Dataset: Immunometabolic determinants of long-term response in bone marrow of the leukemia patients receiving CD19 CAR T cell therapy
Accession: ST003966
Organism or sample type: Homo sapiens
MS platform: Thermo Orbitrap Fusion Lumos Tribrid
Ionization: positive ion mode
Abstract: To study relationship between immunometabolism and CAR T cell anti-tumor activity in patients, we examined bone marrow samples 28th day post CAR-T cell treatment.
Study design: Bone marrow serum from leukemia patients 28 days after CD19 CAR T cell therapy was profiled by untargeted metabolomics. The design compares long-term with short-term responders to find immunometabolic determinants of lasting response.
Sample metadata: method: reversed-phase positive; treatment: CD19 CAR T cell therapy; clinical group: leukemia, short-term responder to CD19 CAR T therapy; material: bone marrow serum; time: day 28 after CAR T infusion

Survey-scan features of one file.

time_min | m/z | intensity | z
0.99 | 532.8951 | 2.3e6 | -
0.99 | 1348.7410 | 2.2e6 | -
0.99 | 1088.4599 | 2.2e6 | -
0.99 | 1201.4362 | 2.2e6 | -
0.99 | 1048.4595 | 2.1e6 | -
0.99 | 952.1501 | 2.1e6 | -
0.99 | 616.8567 | 2.0e6 | -
0.99 | 1051.2884 | 2.0e6 | 2
0.99 | 1156.1129 | 2.0e6 | -
0.99 | 1254.7483 | 2.0e6 | -
0.99 | 1002.7999 | 1.9e6 | 3
0.99 | 1024.7802 | 1.9e6 | 1
0.99 | 929.4882 | 1.8e6 | -
0.99 | 957.4752 | 1.8e6 | -
0.99 | 1119.2766 | 1.8e6 | -
0.99 | 1288.7430 | 1.7e6 | -
0.99 | 1194.7484 | 1.7e6 | -
0.99 | 1085.2822 | 1.6e6 | 2
0.99 | 1224.0996 | 1.6e6 | -
0.99 | 313.0362 | 1.6e6 | -
0.99 | 1184.0987 | 1.6e6 | -
0.99 | 1071.1220 | 1.5e6 | -
0.99 | 1315.2510 | 1.5e6 | -
0.99 | 1139.1098 | 1.5e6 | -
0.99 | 257.1624 | 1.5e6 | -
0.99 | 1416.7279 | 1.5e6 | -
0.99 | 135.0028 | 1.5e6 | -
0.99 | 1229.7558 | 1.4e6 | -
0.99 | 1187.2618 | 1.4e6 | -
0.99 | 1269.4247 | 1.3e6 | -
0.99 | 100.7583 | 1.3e6 | -
0.99 | 1153.2693 | 1.3e6 | 2
0.99 | 171.0628 | 1.3e6 | -
0.99 | 975.1468 | 1.3e6 | -
0.99 | 540.8877 | 1.2e6 | -
0.99 | 185.0421 | 1.2e6 | -
0.99 | 1156.4464 | 1.2e6 | -
0.99 | 261.1309 | 1.2e6 | -
0.99 | 1292.0870 | 1.1e6 | -
0.99 | 575.3773 | 1.1e6 | -
0.99 | 752.9132 | 1.1e6 | -
0.99 | 1297.4115 | 1.1e6 | -
0.99 | 888.8879 | 1.1e6 | -
0.99 | 201.0733 | 1.0e6 | -
0.99 | 787.3268 | 1.0e6 | -
0.99 | 1144.0989 | 9.9e5 | -
0.99 | 1320.0729 | 9.7e5 | -
0.99 | 129.0522 | 9.2e5 | -
0.99 | 677.9183 | 8.9e5 | -
1.00 | 915.3142 | 4.4e6 | 2
1.00 | 677.3586 | 4.4e6 | -
1.00 | 684.8437 | 3.3e6 | 1
1.00 | 983.3009 | 3.2e6 | 2
1.00 | 820.8189 | 3.2e6 | -
1.00 | 956.7935 | 3.0e6 | 1
1.00 | 888.8059 | 2.9e6 | -
1.00 | 609.3711 | 2.7e6 | 2
1.00 | 1126.7619 | 2.2e6 | -
1.00 | 666.9889 | 1.4e6 | -
1.00 | 462.8618 | 1.3e6 | -
1.00 | 753.3322 | 1.1e6 | 2
1.00 | 821.3214 | 9.2e5 | -
1.01 | 935.8045 | 5.4e6 | -
1.01 | 969.7977 | 4.7e6 | -
1.01 | 310.9131 | 4.4e6 | -
1.01 | 1003.7926 | 4.2e6 | -
1.01 | 1037.7857 | 3.8e6 | -
1.01 | 706.8368 | 2.4e6 | -
1.01 | 164.9205 | 2.4e6 | -
1.01 | 448.8874 | 1.3e6 | -
1.02 | 802.8023 | 5.2e6 | -
1.02 | 666.8288 | 5.0e6 | -
1.02 | 598.8407 | 4.9e6 | -
1.02 | 200.0406 | 4.8e6 | -
1.02 | 197.1009 | 4.4e6 | -
1.02 | 178.0588 | 2.7e6 | -
1.02 | 161.1284 | 8.8e5 | -
1.02 | 538.7983 | 4.7e6 | -
1.02 | 120.0032 | 3.4e6 | -
1.02 | 189.1598 | 2.9e6 | -
1.02 | 170.0924 | 2.8e6 | -
1.02 | 178.2903 | 2.2e6 | -
1.02 | 245.0997 | 7.5e5 | -
1.03 | 177.0247 | 3.7e6 | -
1.03 | 150.0138 | 3.6e6 | -
1.03 | 219.0265 | 3.5e6 | -
1.03 | 152.0318 | 3.5e6 | -
1.03 | 207.0142 | 3.4e6 | -
1.03 | 134.0188 | 2.5e6 | -
1.03 | 263.0131 | 2.3e6 | -
1.03 | 155.0427 | 1.6e6 | -
1.03 | 284.9951 | 1.6e6 | -
1.04 | 151.0478 | 4.2e6 | -
1.04 | 148.0797 | 2.3e6 | -
1.04 | 312.7824 | 1.4e6 | -
1.04 | 428.6992 | 1.2e6 | -
1.04 | 105.1103 | 1.0e6 | -
1.04 | 550.6075 | 8.4e5 | -
1.04 | 388.7119 | 8.3e5 | -
1.05 | 120.0654 | 3.9e6 | -
1.05 | 132.0654 | 1.8e6 | -
1.05 | 494.8423 | 1.6e6 | -
1.05 | 142.0474 | 1.5e6 | -
1.05 | 496.8394 | 1.0e6 | -
1.05 | 492.8450 | 9.3e5 | -
1.06 | 227.1249 | 4.3e6 | 1
1.06 | 318.9696 | 3.0e6 | 1
1.06 | 148.0602 | 2.1e6 | -
1.06 | 127.0387 | 1.1e6 | 1
1.06 | 192.0241 | 8.1e5 | -
1.06 | 214.0059 | 7.3e5 | -
1.06 | 170.0421 | 6.6e5 | -
1.06 | 271.9646 | 6.0e5 | -
1.07 | 198.0847 | 4.2e6 | 1
1.07 | 176.1028 | 3.7e6 | 1
1.07 | 159.0762 | 3.0e6 | -
1.07 | 499.0326 | 2.3e6 | 1
1.07 | 441.0740 | 2.2e6 | 1
1.07 | 325.1125 | 2.1e6 | -
1.07 | 376.9280 | 2.0e6 | -
1.07 | 378.9250 | 2.0e6 | 1
1.07 | 316.1111 | 1.9e6 | -
1.07 | 258.1098 | 1.9e6 | 1
1.07 | 145.0494 | 1.8e6 | -
1.07 | 220.0667 | 1.7e6 | -
1.07 | 198.0970 | 1.2e6 | -
1.07 | 616.9468 | 9.3e5 | 1
1.07 | 558.9882 | 7.9e5 | -
1.07 | 405.0503 | 7.6e5 | -
1.07 | 427.0322 | 7.3e5 | -
1.07 | 614.9496 | 6.4e5 | -
1.08 | 280.0916 | 1.0e6 | -
1.08 | 556.9909 | 8.9e5 | -
1.08 | 146.0809 | 7.1e5 | -
1.08 | 223.0923 | 6.8e5 | -
1.08 | 126.1362 | 6.7e5 | -
1.08 | 205.0678 | 5.7e5 | -
1.09 | 331.1110 | 1.1e6 | -
1.09 | 245.0742 | 7.0e5 | -
1.10 | 121.0718 | 2.4e6 | -
1.10 | 309.1292 | 1.9e6 | 1
1.10 | 173.0296 | 7.5e5 | -
1.10 | 353.0927 | 5.9e5 | -
1.11 | 203.1499 | 3.2e6 | -
1.11 | 154.0585 | 6.9e5 | -
1.12 | 188.1030 | 7.5e5 | -
1.12 | 157.0607 | 7.0e5 | -
1.12 | 181.0083 | 5.7e5 | -
1.13 | 141.0658 | 5.4e6 | 1
1.14 | 138.0549 | 2.6e6 | 1
1.15 | 117.0737 | 3.4e6 | 1
1.15 | 276.1189 | 2.4e6 | 1
1.15 | 298.1011 | 1.2e6 | 1
1.15 | 320.0830 | 6.9e5 | -
1.16 | 138.0525 | 4.0e6 | 1
1.16 | 160.0344 | 2.1e6 | -
1.16 | 268.2455 | 1.4e6 | 1
1.16 | 145.0495 | 9.4e5 | -
1.16 | 126.1364 | 7.7e5 | -
1.16 | 164.9299 | 5.8e5 | -
1.17 | 132.1018 | 1.0e6 | -
1.17 | 143.0815 | 9.8e5 | -
1.20 | 365.1054 | 1.2e6 | 1
1.20 | 156.1019 | 7.1e5 | -
1.20 | 116.9660 | 6.0e5 | -
1.20 | 171.0764 | 5.7e5 | -
1.21 | 176.1282 | 8.6e5 | -
1.21 | 259.0925 | 1.0e6 | -
1.21 | 175.1078 | 9.5e5 | -
1.22 | 229.1184 | 3.5e6 | 1
1.24 | 120.0655 | 1.5e6 | -
1.25 | 125.9862 | 6.7e5 | -
1.26 | 141.9585 | 9.9e5 | -
1.26 | 314.0849 | 5.9e5 | -
1.26 | 274.0921 | 5.6e5 | -
1.27 | 114.0661 | 1.5e6 | -
1.27 | 346.0094 | 1.3e6 | -
1.27 | 140.9819 | 6.7e5 | -
1.27 | 367.9914 | 6.1e5 | -
1.28 | 337.0147 | 2.6e6 | 1
1.28 | 358.9966 | 2.1e6 | 1
1.28 | 147.0764 | 1.1e6 | -
1.28 | 153.1274 | 9.9e5 | -
1.28 | 137.9868 | 9.8e5 | -
1.28 | 113.9636 | 8.6e5 | -
1.29 | 141.9585 | 1.7e6 | -
1.29 | 223.0638 | 1.5e6 | -
1.29 | 355.0252 | 7.7e5 | -
1.30 | 185.0421 | 3.1e6 | 1
1.30 | 212.1029 | 2.0e6 | 1
1.30 | 414.9842 | 1.4e6 | 1
1.30 | 188.1282 | 1.2e6 | 1
1.30 | 125.9862 | 8.7e5 | -
1.30 | 436.9659 | 6.6e5 | -
1.31 | 371.0201 | 4.0e6 | 1
1.31 | 393.0022 | 2.3e6 | 1
1.31 | 217.1047 | 1.7e6 | 1
1.31 | 161.0378 | 1.3e6 | -
1.31 | 249.1082 | 9.8e5 | -
1.31 | 128.9507 | 7.4e5 | -
1.31 | 203.1390 | 5.8e5 | -
1.32 | 141.9586 | 1.9e6 | -
1.32 | 147.0764 | 1.1e6 | -
1.32 | 153.9978 | 9.6e5 | -
1.32 | 173.0785 | 7.1e5 | -
1.32 | 242.0153 | 6.0e5 | -
1.33 | 138.9860 | 1.1e6 | -
1.33 | 305.1457 | 6.3e5 | -
1.34 | 132.1017 | 7.7e5 | -
1.35 | 299.0619 | 5.8e5 | -
1.36 | 484.1257 | 1.6e6 | -
1.36 | 217.1295 | 1.3e6 | -
1.36 | 178.2885 | 8.8e5 | -
1.37 | 170.1003 | 4.4e6 | -
1.37 | 438.3222 | 2.6e6 | 1
1.37 | 132.1018 | 2.2e6 | -
1.37 | 460.3041 | 1.2e6 | -
1.37 | 496.1495 | 1.2e6 | 1
1.37 | 420.3114 | 1.2e6 | -
1.37 | 414.3419 | 1.1e6 | -
1.37 | 335.1749 | 1.1e6 | -
1.37 | 462.1440 | 8.7e5 | -
1.37 | 482.2860 | 8.0e5 | -
1.37 | 429.3063 | 7.9e5 | -
1.37 | 139.0501 | 7.9e5 | -
1.37 | 587.2728 | 7.5e5 | -
1.37 | 353.1855 | 7.4e5 | -
1.37 | 436.3247 | 6.9e5 | -
1.37 | 313.1931 | 6.9e5 | -
1.37 | 273.2476 | 6.4e5 | -
1.38 | 317.2116 | 9.4e5 | -
1.38 | 400.3531 | 7.5e5 | -
1.39 | 430.2720 | 9.9e5 | -
1.39 | 327.1248 | 6.0e5 | -
1.40 | 269.1245 | 2.0e6 | -
1.40 | 140.0681 | 1.3e6 | -
1.40 | 162.0502 | 6.9e5 | -
1.40 | 476.0754 | 6.3e5 | -
1.41 | 203.1390 | 1.6e6 | -
1.41 | 192.0325 | 1.4e6 | -
1.41 | 217.1547 | 6.4e5 | -
1.41 | 138.9859 | 1.3e6 | -
1.41 | 113.9636 | 1.0e6 | -
1.42 | 186.1126 | 3.3e6 | 1
1.42 | 189.0734 | 1.2e6 | -
1.42 | 219.0977 | 1.0e6 | -
1.42 | 145.0495 | 7.3e5 | -
1.43 | 209.0556 | 3.9e6 | -
1.43 | 189.1234 | 2.0e6 | -
1.43 | 181.0530 | 2.0e6 | -
1.43 | 155.0451 | 1.7e6 | -
1.43 | 141.9784 | 1.4e6 | -
1.43 | 289.0410 | 1.0e6 | -
1.43 | 179.0452 | 9.7e5 | -
1.43 | 114.0661 | 8.8e5 | -
1.43 | 130.0078 | 8.6e5 | -
1.43 | 138.0912 | 8.5e5 | -
1.43 | 353.0095 | 7.9e5 | -
1.43 | 203.0349 | 7.7e5 | -
1.43 | 135.9453 | 7.1e5 | -
1.43 | 162.0760 | 7.1e5 | -
1.43 | 343.9938 | 6.5e5 | -
1.43 | 325.0147 | 5.8e5 | -
1.44 | 158.9613 | 4.5e6 | 1
1.44 | 137.9868 | 1.4e6 | -
1.44 | 125.9865 | 1.2e6 | -
1.44 | 140.9820 | 1.1e6 | -
1.44 | 144.9611 | 6.2e5 | -
1.44 | 128.0192 | 5.9e5 | -
1.45 | 141.9586 | 2.5e6 | -
1.45 | 186.9563 | 1.2e6 | -
1.45 | 336.1053 | 8.9e5 | -
1.45 | 192.1594 | 6.1e5 | -
1.45 | 137.0835 | 5.8e5 | -
1.46 | 212.0044 | 8.1e5 | -
1.47 | 269.0743 | 1.7e6 | -
1.47 | 140.0317 | 1.3e6 | -
1.47 | 267.9525 | 1.1e6 | -
1.47 | 247.0924 | 9.5e5 | -
1.47 | 115.0501 | 7.1e5 | -
1.47 | 118.0498 | 6.9e5 | -
1.47 | 212.9994 | 5.7e5 | -
1.48 | 398.9910 | 4.7e6 | -
1.48 | 444.9964 | 2.8e6 | -
1.48 | 389.9753 | 2.2e6 | -
1.48 | 418.9976 | 1.3e6 | -
1.48 | 397.0432 | 1.2e6 | -
1.48 | 434.9676 | 1.0e6 | -
1.48 | 268.9603 | 9.2e5 | -
1.48 | 145.0495 | 9.2e5 | -
1.48 | 252.9879 | 8.9e5 | -
1.48 | 270.9986 | 8.2e5 | -
1.48 | 194.6187 | 8.1e5 | -
1.48 | 388.2301 | 6.5e5 | -
1.48 | 283.0415 | 6.5e5 | -
1.48 | 285.9632 | 5.9e5 | -
1.48 | 123.0549 | 5.9e5 | -
1.48 | 396.9949 | 5.8e5 | -
1.49 | 390.9831 | 4.5e6 | 1
1.49 | 266.9839 | 4.5e6 | 1
1.49 | 185.0306 | 4.1e6 | -
1.49 | 224.1733 | 2.6e6 | -
1.49 | 157.0971 | 2.4e6 | -
1.49 | 158.1175 | 2.4e6 | -
1.49 | 252.1681 | 2.3e6 | -
1.49 | 359.0458 | 2.1e6 | -
1.49 | 141.0407 | 2.0e6 | -
1.49 | 543.0389 | 1.9e6 | -
1.49 | 152.0090 | 1.9e6 | 1
1.49 | 375.0106 | 1.8e6 | -
1.49 | 282.1197 | 1.7e6 | -
1.49 | 677.2370 | 1.4e6 | -
1.49 | 166.0725 | 1.3e6 | -
1.49 | 126.0298 | 1.3e6 | -
1.49 | 375.0406 | 1.0e6 | -
1.49 | 170.0193 | 9.7e5 | -
1.49 | 287.1831 | 8.8e5 | -
1.49 | 269.1725 | 8.8e5 | -
1.49 | 343.1610 | 7.4e5 | -
1.49 | 172.0966 | 6.9e5 | -
1.49 | 242.1839 | 6.1e5 | -
1.50 | 393.0159 | 4.2e6 | 1
1.50 | 146.0270 | 1.8e6 | -
1.50 | 561.0437 | 1.7e6 | -
1.50 | 142.0247 | 1.4e6 | -
1.50 | 310.1713 | 1.3e6 | -
1.50 | 158.1539 | 1.0e6 | -
1.50 | 413.0221 | 9.9e5 | -
1.50 | 148.0427 | 9.7e5 | -
1.51 | 242.9979 | 3.3e6 | -
1.51 | 233.9822 | 2.2e6 | -
1.51 | 205.0286 | 2.0e6 | -
1.51 | 142.9818 | 1.7e6 | -
1.51 | 313.0239 | 1.4e6 | -
1.51 | 314.0231 | 1.2e6 | -
1.51 | 270.9926 | 1.1e6 | -
1.51 | 414.9978 | 8.3e5 | -
1.51 | 174.9914 | 7.8e5 | -
1.51 | 159.0277 | 7.7e5 | -
1.51 | 171.9765 | 6.1e5 | -
1.52 | 113.9636 | 1.8e6 | -
1.52 | 128.9507 | 1.7e6 | -
1.52 | 188.9873 | 1.6e6 | -
1.52 | 135.0028 | 1.3e6 | -
1.52 | 130.9663 | 9.7e5 | -
1.52 | 168.9815 | 7.5e5 | -
1.52 | 244.9939 | 7.4e5 | -
1.52 | 169.9805 | 6.2e5 | -
1.52 | 215.0029 | 6.0e5 | -
1.53 | 141.9586 | 2.9e6 | -
1.53 | 125.9862 | 1.2e6 | -
1.53 | 198.9716 | 7.3e5 | -
1.54 | 139.0501 | 7.1e5 | -
1.55 | 121.0396 | 8.7e5 | -
1.56 | 130.0079 | 1.0e6 | -
1.56 | 349.0183 | 7.2e5 | -
1.56 | 132.0367 | 6.9e5 | -
1.56 | 340.0026 | 6.8e5 | -
1.57 | 241.0235 | 1.3e6 | -
1.57 | 141.0150 | 1.1e6 | -
1.57 | 131.0307 | 1.1e6 | -
1.57 | 248.1493 | 7.4e5 | -
1.57 | 153.1274 | 7.3e5 | -
1.57 | 295.9765 | 1.3e6 | -
1.57 | 197.0594 | 1.1e6 | -
1.57 | 402.0332 | 8.9e5 | 1
1.57 | 292.0055 | 8.7e5 | 1
1.57 | 459.0102 | 7.6e5 | 1
1.57 | 415.0938 | 7.3e5 | -
1.57 | 151.0539 | 6.7e5 | -
1.58 | 437.0282 | 2.8e6 | 1
1.58 | 446.0230 | 1.9e6 | 1
1.58 | 132.0370 | 1.2e6 | -
1.58 | 247.0076 | 1.2e6 | -
1.58 | 131.0310 | 1.0e6 | -
1.58 | 187.0019 | 6.8e5 | -
1.59 | 278.6455 | 3.3e6 | 2
1.59 | 140.9820 | 1.4e6 | 1
1.59 | 574.2941 | 1.3e6 | 1
1.59 | 141.0151 | 1.1e6 | 1
1.59 | 417.0697 | 8.8e5 | 1
1.59 | 139.0026 | 7.0e5 | -
1.59 | 147.5254 | 6.2e5 | -
1.60 | 179.0489 | 1.2e6 | 1
1.60 | 129.0182 | 1.0e6 | -
1.60 | 218.0352 | 6.6e5 | -
1.60 | 413.0447 | 5.6e5 | -
1.61 | 153.0407 | 4.7e6 | 1
1.61 | 150.0583 | 3.0e6 | -
1.61 | 433.0031 | 1.9e6 | 1
1.61 | 210.0608 | 1.9e6 | 1
1.61 | 441.9979 | 1.4e6 | 1
1.61 | 123.0804 | 9.2e5 | -
1.61 | 216.0329 | 7.7e5 | -
1.61 | 300.0133 | 6.1e5 | -
1.62 | 241.1548 | 1.2e6 | 1
1.62 | 172.0403 | 6.4e5 | -
1.63 | 137.9869 | 2.1e6 | -
1.63 | 323.1695 | 1.9e6 | 2
1.64 | 204.1343 | 1.9e6 | -
